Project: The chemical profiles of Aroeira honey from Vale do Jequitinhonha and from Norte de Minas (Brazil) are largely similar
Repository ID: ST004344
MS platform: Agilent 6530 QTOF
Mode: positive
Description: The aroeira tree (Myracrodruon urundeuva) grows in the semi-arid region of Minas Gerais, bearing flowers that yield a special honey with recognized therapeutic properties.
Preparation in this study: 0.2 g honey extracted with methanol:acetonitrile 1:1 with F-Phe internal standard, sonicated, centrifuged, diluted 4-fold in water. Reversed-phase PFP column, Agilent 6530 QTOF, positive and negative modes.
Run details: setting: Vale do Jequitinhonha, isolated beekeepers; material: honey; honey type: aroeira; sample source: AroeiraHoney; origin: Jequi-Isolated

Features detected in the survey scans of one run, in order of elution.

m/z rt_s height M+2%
528.144 397 2.5e3 -
553.147 397 2.5e3 -
1104.247 397 2.5e3 -
679.234 397 2.1e3 -
556.169 397 2.1e3 -
542.183 397 2.0e3 -
550.164 397 1.8e3 -
375.124 397 1.7e3 -
120.634 397 1.6e3 -
454.171 397 1.6e3 -
540.163 397 1.5e3 -
331.103 397 1.5e3 -
572.144 397 1.4e3 -
1105.245 397 1.2e3 -
467.090 397 1.2e3 -
397.113 397 1.2e3 -
120.671 397 1.2e3 -
108.084 397 1.1e3 -
302.010 397 2.7e3 -
519.216 397 2.3e3 -
539.160 397 2.3e3 -
549.163 397 2.2e3 -
391.097 397 2.0e3 -
279.161 397 2.0e3 -
499.166 397 1.9e3 -
101.040 397 1.9e3 -
314.102 397 1.7e3 -
569.120 397 1.7e3 -
381.053 397 1.4e3 -
544.113 397 1.4e3 -
120.775 397 1.3e3 -
234.062 397 1.3e3 -
266.013 397 1.1e3 -
293.176 398 1.4e3 -
257.980 398 1.3e3 -
317.983 398 1.2e3 -
403.036 398 1.1e3 -
255.983 398 3.4e3 -
517.181 398 2.1e3 -
474.188 398 2.1e3 -
368.094 398 2.0e3 -
750.166 398 1.2e3 -
205.037 398 1.2e3 -
354.136 398 1.1e3 -
168.092 399 2.0e3 -
339.105 399 2.0e3 -
233.134 400 1.3e3 -
260.080 400 1.2e3 -
302.116 401 4.3e3 -
320.125 401 4.1e3 -
321.143 401 2.7e3 -
274.111 401 1.6e3 -
405.175 401 1.2e3 -
150.090 401 1.1e3 -
241.944 402 1.7e3 -
170.995 402 1.3e3 -
210.049 403 1.8e3 -
244.942 403 1.8e3 -
219.078 403 1.2e3 -
201.067 403 1.1e3 -
184.097 404 3.6e3 -
202.108 404 3.4e3 -
365.109 404 2.0e3 -
258.065 404 2.0e3 -
162.131 405 1.5e3 -
107.071 405 1.9e3 -
122.969 405 1.3e3 -
529.205 405 1.2e3 -
315.156 406 2.0e3 -
152.982 406 1.5e3 -
295.166 406 1.2e3 -
303.145 406 1.1e3 -
301.189 407 1.5e3 -
135.044 407 1.2e3 -
322.129 407 1.2e3 -
140.959 408 1.5e3 -
255.270 408 1.1e3 -
180.103 409 2.7e3 -
409.160 409 1.6e3 -
176.074 409 1.4e3 -
110.071 410 4.1e3 -
156.078 411 2.6e3 -
230.130 411 2.1e3 -
274.118 411 1.9e3 -
342.108 411 1.3e3 -
232.134 411 3.1e3 -
125.024 411 2.6e3 -
398.219 411 1.1e3 -
141.003 411 1.1e3 -
230.176 412 1.3e3 -
173.108 412 3.0e3 -
191.119 413 4.8e3 -
234.114 413 3.2e3 -
148.076 413 1.9e3 -
134.062 413 1.7e3 -
157.075 413 1.6e3 -
158.061 413 4.4e3 -
529.153 413 1.3e3 -
227.127 413 1.3e3 -
118.919 414 4.4e3 -
188.072 414 2.3e3 -
247.109 414 1.8e3 -
252.124 414 1.6e3 -
284.150 414 1.4e3 -
154.976 414 1.2e3 -
131.930 414 4.2e3 -
262.108 414 2.5e3 -
192.067 414 2.5e3 -
205.098 414 2.4e3 -
389.133 414 2.3e3 -
231.083 414 1.2e3 -
217.105 415 3.9e3 -
266.138 415 2.2e3 -
315.159 415 1.9e3 -
230.083 415 1.9e3 -
294.134 415 1.3e3 -
262.143 415 1.2e3 -
146.061 415 3.8e3 -
118.065 415 2.6e3 -
237.088 415 1.4e3 -
166.958 415 1.3e3 -
120.047 415 1.1e3 -
382.148 415 1.1e3 -
174.056 416 2.3e3 -
343.130 416 1.9e3 -
148.039 416 1.3e3 -
111.043 416 1.3e3 -
137.965 417 1.2e3 -
273.182 417 1.1e3 -
339.157 417 2.0e3 -
365.108 417 1.7e3 -
311.075 417 1.2e3 -
204.103 418 1.5e3 -
122.969 419 1.6e3 -
109.943 419 1.1e3 -
315.155 419 1.7e3 -
149.061 420 2.1e3 -
303.145 420 1.3e3 -
113.059 420 1.1e3 -
279.160 420 2.2e3 -
124.039 421 1.1e3 -
236.132 421 1.1e3 -
221.092 422 3.7e3 -
529.155 422 1.8e3 -
110.069 422 1.1e3 -
227.125 422 1.4e3 -
282.136 422 1.2e3 -
193.931 422 1.1e3 -
252.124 423 2.7e3 -
116.071 423 2.2e3 -
116.932 423 1.8e3 -
196.097 423 1.6e3 -
134.893 423 1.6e3 -
179.069 423 1.2e3 -
206.118 424 2.8e3 -
329.171 424 2.4e3 -
126.968 424 1.2e3 -
273.185 424 1.2e3 -
317.113 424 1.3e3 -
257.093 424 1.1e3 -
136.076 425 1.6e3 -
260.094 425 1.8e3 -
216.981 425 1.1e3 -
265.023 426 2.0e3 -
289.155 426 3.2e3 -
367.151 426 1.7e3 -
244.944 426 1.5e3 -
943.992 426 1.3e3 -
261.130 426 1.2e3 -
137.963 426 1.1e3 -
116.976 428 3.5e3 -
107.049 428 2.3e3 -
178.120 428 1.2e3 -
409.161 428 1.2e3 -
103.055 429 3.3e3 -
309.095 429 1.6e3 -
512.375 429 1.1e3 -
149.061 429 1.7e3 -
123.099 429 1.4e3 -
529.153 429 1.3e3 -
145.077 430 2.0e3 -
350.137 430 1.4e3 -
276.124 430 5.0e3 -
152.903 430 1.7e3 -
131.069 430 1.1e3 -
484.255 431 5.1e3 -
382.148 431 1.2e3 -
203.081 431 1.1e3 -
144.081 431 1.7e3 -
339.106 431 1.6e3 -
134.943 431 1.1e3 -
176.071 432 2.2e3 -
273.095 432 1.3e3 -
345.108 432 3.1e3 -
161.061 432 1.9e3 -
179.089 432 1.2e3 -
292.119 433 2.8e3 -
109.029 433 1.2e3 -
391.187 434 1.3e3 -
365.104 434 1.2e3 -
123.117 434 1.9e3 -
129.102 434 1.1e3 -
211.153 435 1.2e3 -
289.093 435 1.2e3 -
151.111 435 1.2e3 -
116.929 435 1.1e3 -
267.144 435 2.5e3 -
289.097 435 1.8e3 -
109.943 436 1.6e3 -
122.969 436 1.6e3 -
133.928 436 2.2e3 -
285.156 436 1.2e3 -
255.269 436 1.1e3 -
117.057 437 5.0e3 -
166.087 437 4.1e3 -
297.240 437 2.3e3 -
107.072 437 2.0e3 -
192.103 437 1.7e3 -
180.090 437 1.7e3 -
428.182 437 1.6e3 -
267.142 438 2.1e3 -
329.173 438 1.9e3 -
315.157 438 1.9e3 -
194.119 438 1.4e3 -
943.989 438 1.5e3 -
186.149 439 4.9e3 -
191.118 439 4.2e3 -
395.181 439 2.3e3 -
365.133 439 2.0e3 -
132.045 439 1.7e3 -
492.151 439 1.4e3 -
303.144 439 1.2e3 -
209.136 439 2.4e3 -
236.130 439 1.4e3 -
119.069 439 1.1e3 -
184.077 440 5.4e3 -
167.050 440 3.0e3 -
109.045 440 2.8e3 -
103.055 440 2.1e3 -
123.061 440 1.5e3 -
236.128 440 1.5e3 -
131.051 440 1.4e3 -
218.120 440 1.3e3 -
321.145 440 1.3e3 -
142.087 440 1.3e3 -
124.076 440 4.3e3 -
128.144 440 2.9e3 -
101.039 440 2.7e3 -
107.050 440 1.9e3 -
111.061 440 1.9e3 -
389.178 441 1.3e3 -
243.943 441 1.1e3 -
140.957 441 1.5e3 -
171.084 441 1.2e3 -
176.072 441 1.1e3 -
391.285 442 3.0e3 -
135.044 442 1.4e3 -
265.024 443 1.7e3 -
234.148 443 1.2e3 -
509.180 443 2.6e3 -
189.102 443 2.3e3 -
247.108 443 1.4e3 -
120.954 444 1.4e3 -
273.185 444 1.4e3 -
337.091 444 1.1e3 -
292.118 444 3.1e3 -
334.142 444 2.3e3 -
130.090 444 1.3e3 -
134.942 444 1.3e3 -
145.076 445 2.7e3 -
316.130 445 1.1e3 -
365.105 445 1.2e3 -
149.060 446 3.5e3 -
353.306 446 1.9e3 -
258.171 446 1.6e3 -
133.065 446 1.6e3 -
321.145 447 1.6e3 -
351.081 447 1.2e3 -
159.068 448 4.8e3 -
395.183 448 3.6e3 -
154.051 448 3.3e3 -
122.068 448 1.3e3 -
103.001 448 1.2e3 -
241.105 448 1.7e3 -
398.180 448 1.5e3 -
101.006 449 5.3e3 -
222.112 449 2.2e3 -
144.048 449 1.4e3 -
184.040 449 1.2e3 -
341.145 450 1.6e3 -
144.081 450 1.1e3 -
322.129 450 3.3e3 -
445.795 450 1.1e3 -
149.057 451 2.4e3 -
289.122 451 1.5e3 -
194.118 451 1.4e3 -
329.169 451 1.2e3 -
190.087 452 3.9e3 -
289.117 452 1.8e3 -
441.298 452 1.3e3 -
111.045 452 1.2e3 -
359.156 452 1.1e3 -
162.075 452 1.1e3 -
146.060 453 4.8e3 -
308.114 453 2.3e3 -
328.138 453 1.6e3 -
114.091 453 1.3e3 -
413.103 453 1.2e3 -
220.135 454 2.6e3 -
373.186 454 2.2e3 -
185.110 454 1.6e3 -
225.108 454 1.3e3 -
267.123 454 1.2e3 -
350.122 454 1.2e3 -
317.113 454 1.8e3 -
109.029 454 1.3e3 -
383.075 454 1.2e3 -
310.096 455 2.9e3 -
545.128 455 2.2e3 -
273.125 455 1.3e3 -
591.123 455 1.3e3 -
581.095 455 1.2e3 -
218.113 455 1.1e3 -
137.060 455 4.0e3 -
165.055 455 2.6e3 -
127.039 455 2.1e3 -
365.135 455 1.8e3 -
327.109 455 1.6e3 -
170.996 455 1.4e3 -
110.976 456 3.0e3 -
109.066 456 1.7e3 -
236.147 456 1.1e3 -
502.192 456 2.7e3 -
382.148 456 1.7e3 -
161.060 456 1.5e3 -
391.207 456 1.5e3 -
542.186 456 1.1e3 -
138.964 457 1.9e3 -
315.155 457 1.3e3 -
123.099 457 1.1e3 -
329.173 458 2.1e3 -
134.893 458 1.5e3 -
202.087 459 2.3e3 -
147.092 459 1.2e3 -
323.076 459 1.6e3 -
291.134 460 2.5e3 -
303.167 460 1.2e3 -
126.949 460 1.1e3 -
217.108 460 1.4e3 -
398.182 461 5.2e3 -
334.128 462 3.3e3 -
402.112 462 2.1e3 -
323.130 462 1.4e3 -
208.097 462 2.0e3 -
281.136 462 1.5e3 -
185.112 462 1.2e3 -
353.134 462 1.1e3 -
312.144 463 4.7e3 -
165.102 463 4.3e3 -
381.143 463 3.8e3 -
320.115 463 1.3e3 -
196.097 463 2.8e3 -
150.091 463 2.3e3 -
389.179 463 2.2e3 -
141.959 463 1.6e3 -
279.161 463 1.5e3 -
441.804 463 1.4e3 -
167.034 463 1.3e3 -
153.139 464 3.2e3 -
402.116 464 2.1e3 -
123.117 464 1.3e3 -
275.106 464 2.8e3 -
162.092 464 1.4e3 -
143.034 464 1.2e3 -
166.959 464 1.2e3 -
313.126 464 1.1e3 -
262.134 465 2.1e3 -
238.145 465 2.0e3 -
461.156 465 1.7e3 -
341.265 465 1.2e3 -
162.056 465 3.1e3 -
310.122 465 1.7e3 -
499.192 465 1.2e3 -
266.139 466 1.8e3 -
165.054 466 1.2e3 -
441.801 466 1.3e3 -
529.206 466 1.1e3 -
309.098 467 4.9e3 -
146.061 467 2.4e3 -
329.173 467 1.5e3 -
350.123 467 1.5e3 -
295.138 467 1.4e3 -
320.187 467 2.1e3 -
279.158 467 1.8e3 -
499.194 467 1.2e3 -
121.029 468 2.4e3 -
376.080 468 1.7e3 -
247.109 469 3.3e3 -
367.150 469 2.9e3 -
299.103 469 1.8e3 -
